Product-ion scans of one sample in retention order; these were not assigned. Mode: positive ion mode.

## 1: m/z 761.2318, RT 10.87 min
737.5057 75
679.4659 79
621.4279 44
583.3968 39
563.3796 61
554.3759 77
525.8552 48
525.3517 50
505.3367 66
496.8357 65
496.3292 100
467.8110 42
467.3129 100
447.2953 96
438.2890 74
409.2680 77
389.2521 79
380.2491 83
233.1767 47
186.1247 57
175.1350 55
117.0918 69

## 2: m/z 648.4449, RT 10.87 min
648.4471 100
621.4281 10
563.3824 7
505.3420 9
467.3156 13
447.2956 12
438.2945 8
389.2523 10
371.2390 7
338.1154 7
337.1053 64
254.9601 10
238.9439 7
236.9512 8
231.9439 15
213.9334 13
203.0951 7
174.0741 7
156.9929 13
133.9751 10
117.0923 7
115.9652 11

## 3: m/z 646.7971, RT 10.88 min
621.4193 23
505.3334 33
467.3130 18
447.2908 33
445.2768 14
438.2915 25
425.2743 13
409.2709 14
389.2582 26
337.1060 100
256.9557 18
254.9572 18
236.9504 21
233.9417 15
231.9426 29
215.9300 17
213.9333 19
174.0734 15
158.9880 16
156.9917 15
133.9754 23
115.9642 26

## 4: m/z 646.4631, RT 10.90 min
621.4233 67
563.3840 62
505.3419 74
496.8337 44
496.3362 69
467.3124 53
447.3009 94
438.2903 64
409.2686 55
389.2535 100
380.2482 48
337.1066 95
254.9583 75
233.9369 41
233.1740 43
232.1149 40
231.9419 94
175.1337 80
156.9939 52
133.9760 72
117.0907 81
115.9637 60

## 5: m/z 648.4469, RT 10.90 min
648.4478 100
621.4254 7
563.3757 8
505.3410 7
467.8141 4
447.2954 13
445.2776 5
438.7917 6
438.2893 9
409.2704 7
389.2540 9
380.2517 5
371.2434 5
338.1104 4
337.1055 31
313.1992 6
233.9411 5
231.9434 10
213.9332 6
175.1320 5
157.1060 4
156.9918 8

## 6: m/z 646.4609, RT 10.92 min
621.4247 92
564.3861 36
563.3803 68
505.3387 85
496.3333 55
467.3120 70
447.2975 100
409.7711 41
409.2700 79
389.2536 76
380.2477 38
371.2440 36
351.2259 41
337.1063 72
313.2020 36
231.9420 62
213.9295 53
186.1240 53
175.1337 39
157.1238 39
117.0911 61
115.9656 38

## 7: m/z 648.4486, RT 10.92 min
648.4473 100
622.4315 4
621.4219 7
564.3832 3
563.3757 5
505.3367 8
496.3333 5
467.3139 7
448.2988 3
447.2951 11
438.7922 5
438.2904 7
409.2729 4
389.2510 7
380.7532 3
380.2502 5
351.2272 4
337.1066 16
231.9424 5
213.9312 3
175.1326 4
117.0923 5

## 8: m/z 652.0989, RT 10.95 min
649.4515 21
649.1166 60
648.7822 100
648.4474 87
648.1124 9
337.1062 29
232.1139 5
203.0940 7
175.0704 4

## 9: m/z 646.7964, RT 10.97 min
622.4232 32
621.4228 100
563.3795 88
525.3524 31
505.3365 89
496.3344 47
467.3153 67
448.2986 30
447.2952 99
438.2904 78
409.7720 34
409.2697 81
389.2520 74
380.2471 52
351.2281 41
337.1084 41
331.2110 34
313.2004 44
231.9435 30
175.1335 51
157.1056 39
117.0920 73

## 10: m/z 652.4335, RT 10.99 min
649.7843 9
649.4515 46
649.1174 100
648.7837 93
648.4468 10
621.4221 12
597.3226 6
563.3824 7
539.2797 7
505.3357 6
481.2344 8
447.2942 9
423.1878 6
365.1503 8
338.1036 8
337.1067 51
261.1376 12
249.0639 8
232.1140 8
209.0292 7
203.0928 10
174.0730 16

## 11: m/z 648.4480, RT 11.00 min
648.4479 100
621.4225 7
563.3792 7
525.3544 3
505.3357 8
496.8366 3
496.3342 5
467.8125 3
467.3135 5
447.2957 10
438.2903 6
409.7711 3
409.2693 6
389.2538 7
380.2492 5
371.2458 2
337.1082 6
331.2096 3
313.1992 3
186.1248 3
175.1339 4
117.0916 5

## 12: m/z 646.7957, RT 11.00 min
621.4235 77
563.3798 68
525.3553 30
506.3434 29
505.3384 98
496.3316 45
467.8140 30
467.3128 59
448.3001 29
447.2964 100
438.2900 62
409.2680 71
389.2526 74
380.2465 44
371.2422 32
337.1047 28
331.2103 31
313.1990 34
186.1235 27
175.1328 35
157.1044 37
117.0920 47

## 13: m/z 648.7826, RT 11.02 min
648.7822 100
622.4256 4
621.4221 11
563.3801 10
525.3531 5
505.3380 11
496.3328 6
467.8166 4
467.3101 7
447.2950 15
438.7911 6
438.2911 10
409.7724 4
409.2688 8
389.2530 11
380.2486 9
351.2282 4
337.1058 7
313.2001 5
175.1335 5
157.1042 4
117.0913 6

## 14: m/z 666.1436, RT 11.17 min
663.4686 61
621.4220 86
564.3799 29
563.3818 83
525.3495 46
506.3430 28
505.3350 97
496.3322 60
467.8143 50
467.3107 62
447.2920 100
438.7935 42
438.2878 58
409.2681 64
389.2526 79
380.2473 40
371.2418 32
351.2255 62
186.1263 28
175.1306 37
157.1220 30
117.0917 88

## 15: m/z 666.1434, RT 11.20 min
622.4249 28
621.4208 60
564.3826 29
563.3837 53
525.3552 42
505.3371 57
496.3357 48
467.8130 37
467.3116 49
448.3018 29
447.2949 100
438.7933 25
438.2898 59
409.7724 26
409.2712 79
389.2536 59
380.2479 41
351.2266 27
186.1255 30
175.1335 47
157.1043 25
117.0925 52

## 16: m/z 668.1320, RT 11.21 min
668.1288 100
622.4224 3
621.4213 8
563.3814 9
554.3773 4
525.3526 6
505.3375 11
496.3317 7
467.8153 7
467.3117 9
447.2943 9
438.2916 12
409.7690 3
409.2690 8
389.2528 8
380.2475 7
371.2421 4
313.2036 3
186.1246 5
175.1336 3
157.1038 4
117.0921 5

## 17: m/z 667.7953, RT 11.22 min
667.7946 100
622.4303 3
621.4238 7
563.3802 7
554.3734 3
525.8575 3
525.3537 4
505.3358 7
496.8359 3
496.3344 6
467.8151 3
467.3104 6
447.2947 9
438.2918 7
409.7704 3
409.2704 6
389.2520 7
380.2492 5
313.1996 4
186.1243 3
175.1335 3
117.0912 5

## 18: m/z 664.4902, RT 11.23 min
622.4269 37
621.4230 88
563.3811 73
525.3531 34
505.3368 81
496.8352 31
496.3322 67
467.8135 38
467.3129 63
447.2948 100
438.2898 70
409.7703 48
409.2699 76
389.2523 83
380.2484 66
371.2437 39
313.1979 40
233.1768 37
186.1236 45
175.1334 35
157.1225 36
117.0908 62

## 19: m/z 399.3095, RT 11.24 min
399.3089 100
379.3203 5
269.9400 4
133.9769 5
116.9747 5
115.9651 15

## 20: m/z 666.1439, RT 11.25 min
621.4206 64
563.3787 69
525.3536 28
505.3382 75
496.8349 31
496.3337 50
467.8134 27
467.3115 57
448.2984 26
447.2951 100
438.7878 26
438.2900 64
409.7722 31
409.2704 74
389.2529 68
380.2474 44
351.2280 27
331.2112 26
313.1999 34
186.1247 37
175.1333 37
117.0916 64

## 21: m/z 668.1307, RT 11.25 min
668.1295 100
622.4259 4
621.4222 9
563.3773 7
525.3534 5
505.3368 10
496.8355 5
496.3340 7
467.3135 9
447.2961 13
438.7930 6
438.2898 9
409.2687 11
389.2535 10
380.2491 7
371.2441 4
351.2268 4
313.1999 4
233.1751 4
175.1330 4
157.1040 5
117.0919 7

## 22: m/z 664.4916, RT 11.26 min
621.4218 65
563.3781 76
525.3540 40
505.3390 75
496.3338 58
467.8163 30
467.3123 68
448.2983 26
447.2958 100
438.7958 33
438.2908 83
409.7701 28
409.2697 50
389.2524 73
380.2487 46
351.2281 36
331.2114 28
313.2011 38
233.1752 26
186.1259 33
175.1330 41
117.0911 78

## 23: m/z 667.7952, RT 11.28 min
667.7952 100
622.4244 2
621.4230 6
563.3820 5
525.3546 3
505.3353 6
496.8351 3
496.3329 5
467.8137 3
467.3134 5
447.2939 7
438.7941 3
438.2903 6
409.7722 3
409.2696 6
389.2536 7
380.2496 4
351.2259 2
331.2093 2
186.1246 2
175.1339 3
117.0918 5

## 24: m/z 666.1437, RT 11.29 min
622.4230 29
621.4217 75
563.3777 64
525.3524 39
505.3372 72
496.3367 50
467.8157 27
467.3130 55
447.2938 100
438.7949 25
438.2910 64
409.7715 26
409.2708 54
389.2529 75
380.2501 49
351.2278 28
313.2007 27
233.1761 26
186.1245 31
175.1333 32
157.1041 28
117.0916 61

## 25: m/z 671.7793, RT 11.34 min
669.1343 14
668.7990 38
668.4651 79
668.1296 100
667.7918 11

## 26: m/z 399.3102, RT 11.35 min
399.3091 100
393.9749 5
353.6791 16
353.1840 10
352.6807 43
344.6649 11
264.1034 10
248.0750 5
208.0428 5
177.9825 5
149.9858 5
133.9737 9
118.9667 8
117.9597 7
116.9741 9
115.9645 20

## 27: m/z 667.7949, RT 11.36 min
667.7950 100
621.4199 7
563.3785 5
554.3799 2
525.3547 3
505.3366 5
496.3323 4
467.3113 6
447.2956 7
438.7926 3
438.2913 6
409.7702 3
409.2694 5
389.2529 5
380.2471 4
371.2422 2
351.2245 3
342.2232 2
313.1999 3
175.1339 3
157.1041 3
117.0921 4

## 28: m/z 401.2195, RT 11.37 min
399.3083 100
354.1777 9
353.6852 12
353.1862 17
352.6818 41
345.1678 5
344.6652 10
328.0232 5
264.1042 9
250.0684 6
248.0759 12
208.0385 6
191.1400 5
149.9875 4
147.1168 12
133.9755 19
117.9612 13
116.9696 11
115.9642 20

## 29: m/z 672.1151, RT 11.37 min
672.1175 6
669.4727 9
669.1322 22
668.7994 72
668.4630 100
668.3951 4
668.1274 19
621.4216 7
563.3748 7
539.2734 7
505.3303 5
481.2228 5
447.2938 6
423.1902 5
365.1459 4
307.1107 9
249.0643 8
247.0508 8
232.1158 8
203.0966 7
174.0718 7
117.0904 4

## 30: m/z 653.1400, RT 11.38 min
651.4200 6
621.4221 5
505.3383 6
447.2965 14
389.2553 12
339.1053 5
338.1091 17
337.1063 100
233.1741 10
175.1326 12
157.1220 9
117.0927 27
115.0741 9
108.0874 22
99.0802 11
87.0430 6

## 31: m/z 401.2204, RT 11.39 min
399.3100 100
354.1830 5
352.6800 5
177.9787 5
149.9868 5
135.9702 8
133.9754 12
117.9598 10
115.9658 24

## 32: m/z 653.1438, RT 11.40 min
651.4487 4
621.4206 5
505.3393 7
447.2968 8
338.1116 25
337.1050 100
233.1735 7
175.1308 15
166.1293 5
137.1058 6
117.0915 16
115.0753 5
108.0868 4
87.0461 7

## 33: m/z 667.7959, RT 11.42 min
667.7953 100
621.4225 6
563.3792 5
525.3503 3
505.3368 6
496.3358 4
467.8103 2
467.3080 6
448.2986 2
447.2939 7
438.7949 3
438.2881 7
409.7748 2
409.2713 3
389.2527 5
380.2470 5
351.2265 3
313.1999 3
186.1250 2
175.1336 2
157.1038 2
117.0913 4

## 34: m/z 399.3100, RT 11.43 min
399.3099 100
393.9732 5
380.3172 5
379.3178 8
373.9718 5
133.9733 13
116.9717 5
115.9650 16

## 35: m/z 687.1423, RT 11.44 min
687.1430 100
685.4445 18
680.4613 3
679.4640 8
622.4252 4
621.4181 7
563.3738 6
525.8520 3
525.3518 3
505.3353 6
467.8101 3
467.3116 7
448.2985 3
447.2939 11
438.2898 8
409.7694 5
409.2703 8
389.2527 7
175.1333 3
157.1026 5
117.0915 6
115.0752 3

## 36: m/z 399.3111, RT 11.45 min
399.3116 100
397.3317 8
379.3110 6
373.9710 5
133.9745 14
118.9689 5
117.9597 7
116.9715 8
115.9638 16

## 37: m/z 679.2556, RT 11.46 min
677.4533 9
677.1288 15
676.7952 15
621.4312 5
505.3414 5
496.8330 4
467.8192 4
467.3112 5
447.2881 7
389.2513 6
366.1399 19
365.1374 100
338.1102 11
337.1057 52
175.1340 5
117.0932 5
99.0812 6

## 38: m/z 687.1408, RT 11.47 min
687.1421 100
685.4434 10
679.4600 8
621.4248 6
563.3798 5
525.3566 4
505.3380 7
496.8386 4
496.3336 6
467.8112 4
467.3135 5
447.2928 8
438.7986 3
438.2904 7
409.2696 7
389.2513 7
380.2469 4
371.2403 3
331.2111 3
233.1744 4
175.1337 4
117.0912 4

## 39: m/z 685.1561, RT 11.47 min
680.4657 37
679.4689 56
621.4191 58
563.3798 68
505.3386 65
496.3272 40
467.8164 33
467.3086 53
447.2957 95
438.2910 100
409.2705 49
389.2523 49
380.7505 28
380.2497 47
371.2419 34
351.2269 35
233.1757 42
215.1490 35
186.1254 33
175.1349 52
157.1054 30
117.0922 56

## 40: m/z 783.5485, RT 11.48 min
783.5453 100
737.5093 10
679.4699 12
621.4194 9
583.3956 9
554.3649 11
525.3553 16
505.3386 9
496.8370 8
496.3358 8
467.3120 12
447.2904 10
438.7928 8
438.2946 14
409.2712 13
389.2525 7
233.1761 6
186.1252 12
175.1336 13
157.1207 7
117.0934 11
99.0801 8

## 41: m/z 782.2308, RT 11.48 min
738.5123 50
737.5097 67
679.4585 67
554.3766 73
525.8538 65
525.3547 61
505.3366 58
496.8303 58
496.3331 69
467.8093 58
467.3149 100
447.2988 67
438.7949 69
438.2923 52
409.2701 67
389.2514 61
380.2495 59
351.2274 52
233.1793 52
186.1233 51
175.1353 74
117.0924 94

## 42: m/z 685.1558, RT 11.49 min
680.4633 43
679.4662 97
621.4207 100
563.3767 77
554.3784 47
525.3540 51
505.3382 82
496.3324 82
467.8167 41
467.3093 91
447.2953 88
438.7967 51
438.2867 80
409.2693 76
389.2528 95
380.2481 67
351.2282 45
331.2094 38
313.1999 53
175.1341 50
117.0921 92
99.0811 36

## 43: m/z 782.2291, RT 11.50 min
737.5062 64
679.4655 51
621.4171 51
583.3914 55
563.3889 43
554.3718 69
525.8555 51
525.3575 93
496.8345 54
496.3390 70
467.3126 91
447.2957 70
438.7926 52
438.2892 100
409.2701 99
389.2573 61
244.1682 44
233.1773 44
186.1254 48
157.1246 62
117.0921 93
99.0805 66

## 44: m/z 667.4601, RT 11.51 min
667.4595 100
665.4704 5
664.4725 4
622.4191 5
621.4250 5
563.3763 6
554.8749 3
554.3762 7
505.3464 4
496.3351 8
467.3102 8
447.3078 5
409.2686 4
389.2498 7
380.2467 8
371.2411 5
197.1153 4
186.1212 4
175.1303 6
157.1218 4
117.0897 4
99.0825 8

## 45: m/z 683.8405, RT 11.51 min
680.4691 31
679.4617 75
621.4211 53
563.3781 55
525.3560 37
505.3384 71
496.3331 51
467.8148 35
467.3124 68
447.2944 100
438.7953 38
438.2885 98
409.7736 43
409.2699 74
389.2520 84
380.2484 52
371.2433 36
366.1414 32
351.2269 43
186.1242 44
175.1346 42
117.0917 47

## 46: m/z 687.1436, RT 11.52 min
687.1425 100
679.4642 7
621.4211 4
563.3792 4
525.3516 3
505.3349 4
496.8344 2
496.3328 4
467.8139 3
467.3109 5
448.2982 2
447.2943 6
438.7943 3
438.2918 7
409.7709 3
409.2693 5
389.2516 4
380.2478 5
351.2264 2
331.2082 2
175.1336 3
117.0918 4

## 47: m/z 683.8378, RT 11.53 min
679.4628 88
622.4276 32
621.4191 71
563.3792 75
554.3759 34
525.3539 37
505.3377 83
496.3338 65
467.8132 40
467.3121 67
447.2935 100
438.7945 46
438.2905 85
409.7707 45
409.2690 77
389.2520 68
380.2468 62
313.1983 37
233.1760 40
186.1241 42
175.1337 37
117.0915 75

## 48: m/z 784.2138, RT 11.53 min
784.2164 100
737.5043 9
679.4667 8
554.8727 8
554.3771 11
525.8523 6
525.3544 11
505.3355 8
496.8368 8
496.3292 12
467.8119 9
467.3125 10
447.2949 12
438.7896 7
438.2927 18
409.2682 10
389.2502 14
380.2504 7
233.1743 7
186.1234 8
157.1226 7
117.0913 8

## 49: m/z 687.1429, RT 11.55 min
687.1426 100
679.4646 6
621.4193 5
563.3788 5
554.3766 2
525.8552 2
525.3536 3
505.3380 4
496.3342 4
467.8120 2
467.3113 5
447.2938 6
438.7917 3
438.2910 6
409.2694 5
389.2521 5
380.2492 4
351.2277 2
331.2096 2
313.2006 2
186.1244 3
117.0914 4

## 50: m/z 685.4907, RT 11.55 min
679.4647 90
621.4224 75
563.3772 68
554.3759 37
525.3540 61
505.3369 75
496.8324 35
496.3330 57
467.8120 45
467.3134 77
447.2953 100
438.7927 40
438.2892 92
409.7702 38
409.2697 90
389.2512 65
380.2474 67
313.1984 39
233.1751 32
175.1334 64
157.1057 33
117.0910 48

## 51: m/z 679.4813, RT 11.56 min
621.4197 21
563.3751 23
525.3531 14
505.3374 25
496.3351 15
467.3116 23
447.2954 37
438.7943 17
438.2941 28
409.7719 11
409.2688 22
389.2549 30
380.7460 12
380.2474 16
366.1408 23
365.1368 100
351.2281 12
337.1064 56
313.2014 11
175.1321 20
157.1236 11
117.0910 30

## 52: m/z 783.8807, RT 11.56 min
783.8810 100
737.5063 9
679.4579 5
621.4214 5
583.3967 4
554.8785 5
554.3743 8
525.8616 5
525.3535 9
505.3369 6
496.8359 8
496.3322 10
467.8086 5
467.3113 11
447.2936 9
438.7902 5
438.2905 12
409.2683 9
389.2533 4
380.2488 7
175.1343 5
117.0916 6

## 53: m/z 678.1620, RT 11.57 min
525.3540 17
505.3366 20
496.8330 11
496.3355 21
467.8117 14
467.3106 22
447.2957 23
438.7964 11
438.2901 25
409.2660 23
389.2519 16
380.7506 11
380.2502 15
371.2466 11
366.1415 14
365.1359 100
338.1109 11
337.1068 54
233.1741 11
175.1325 12
157.1050 11
117.0911 13

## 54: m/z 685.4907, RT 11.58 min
680.4667 37
679.4636 81
621.4197 69
563.3811 61
525.3581 50
505.3391 78
496.8354 42
496.3331 57
467.8163 44
467.3121 68
447.2958 100
438.7915 36
438.2902 79
409.7732 41
409.2687 61
389.2539 67
380.2481 53
313.2017 32
233.1746 35
186.1249 35
175.1337 51
117.0917 67

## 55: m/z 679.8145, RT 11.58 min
621.4230 23
563.3819 23
525.3520 13
505.3379 22
496.3355 24
467.8096 17
467.3123 34
447.2932 46
438.7927 13
438.2921 27
409.7699 14
409.2705 34
389.2517 31
380.2482 22
366.1388 19
365.1370 100
351.2274 18
337.1045 47
331.2085 12
233.1747 15
175.1341 18
117.0918 39

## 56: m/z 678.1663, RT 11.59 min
621.4220 11
563.3785 13
525.3517 15
505.3400 18
496.3326 21
467.8136 12
467.3083 21
447.2952 29
438.7941 10
438.2917 24
409.7722 12
409.2687 22
389.2532 16
380.2505 14
366.1414 26
365.1365 100
351.2252 13
337.1075 49
313.2006 15
233.1769 9
175.1321 18
117.0915 23

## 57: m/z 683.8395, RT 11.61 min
679.4631 81
622.4250 34
621.4192 66
563.3793 66
525.3538 45
505.3366 81
496.8360 34
496.3344 69
467.8129 39
467.3126 75
447.2952 100
438.7927 48
438.2900 94
409.7726 39
409.2701 82
389.2531 77
380.7494 34
380.2471 70
233.1751 34
186.1257 40
175.1339 42
117.0915 63

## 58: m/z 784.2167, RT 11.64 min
784.2151 100
737.5099 8
612.4269 6
563.3773 6
554.8755 7
554.3712 8
525.8553 5
525.3543 8
505.3340 5
496.8343 5
496.3336 9
467.8101 5
467.3090 11
447.2953 8
438.2891 12
409.2716 8
389.2530 5
380.2492 9
313.2022 6
233.1759 5
186.1254 5
117.0911 7

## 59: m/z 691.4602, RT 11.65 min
688.8177 12
688.4822 37
688.1453 85
687.8107 100
687.4774 19
687.1342 5
679.4656 7
505.3369 4

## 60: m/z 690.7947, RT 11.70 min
688.4823 8
688.1470 24
687.8109 67
687.4767 100
687.1423 80
686.8036 6

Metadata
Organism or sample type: Homo sapiens
MS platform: maXis
Preparation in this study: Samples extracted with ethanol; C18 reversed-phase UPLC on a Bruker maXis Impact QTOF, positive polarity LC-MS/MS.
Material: oral cavity swab
Method: C18 RP-UPLC maXis Impact positive mode
Clinical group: healthy late preterm infant
Keywords: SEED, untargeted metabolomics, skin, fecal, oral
